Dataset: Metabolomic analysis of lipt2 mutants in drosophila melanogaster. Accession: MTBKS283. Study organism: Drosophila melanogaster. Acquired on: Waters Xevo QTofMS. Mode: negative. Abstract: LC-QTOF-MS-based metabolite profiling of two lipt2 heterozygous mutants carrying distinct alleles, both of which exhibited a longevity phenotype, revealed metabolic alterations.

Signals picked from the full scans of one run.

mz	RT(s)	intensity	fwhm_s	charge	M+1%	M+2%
284.985	732	2.0e0	6	-	-	-
218.003	733	6.1e0	8	-	-	-
172.993	734	2.0e0	7	-	-	-
120.032	735	4.1e0	4	-	-	-
393.112	735	1.2e1	6	-	-	-
128.957	736	1.5e1	5	-	-	-
223.017	736	9.4e0	9	-	-	-
156.106	736	4.1e0	10	-	-	-
368.217	736	2.0e0	7	-	-	-
102.959	737	4.1e0	6	-	-	-
129.088	738	4.1e0	3	-	-	-
60.015	738	1.1e1	8	-	-	-
182.981	738	7.1e0	6	-	-	-
121.034	738	5.1e0	4	-	-	-
184.093	739	8.1e0	5	-	-	-
130.940	739	7.1e0	7	-	-	-
125.037	740	9.1e0	5	-	-	-
153.049	740	4.1e0	8	-	-	-
100.934	740	4.1e0	8	-	-	-
105.018	742	6.0e0	4	-	-	-
154.991	742	3.0e0	5	-	-	-
60.209	742	2.0e0	5	-	-	-
154.086	742	6.1e0	8	-	-	-
158.993	744	1.0e1	8	-	-	-
59.176	745	4.1e0	6	-	-	-
148.055	745	4.1e0	4	-	-	-
101.022	747	3.0e0	5	-	-	-
102.958	747	8.3e0	10	-	-	-
84.992	747	2.0e0	7	-	-	-
157.087	748	7.1e0	6	-	-	-
182.985	749	7.1e0	11	-	-	-
168.990	749	7.1e0	3	-	-	-
179.056	749	5.1e0	4	-	-	-
222.113	750	2.0e0	8	-	-	-
240.959	752	2.0e0	5	-	-	-
242.143	752	1.0e1	5	-	-	-
60.306	754	2.0e0	5	-	-	-
103.042	754	2.0e0	4	-	-	-
125.043	754	5.1e0	8	-	-	-
96.966	754	3.0e0	8	-	-	-
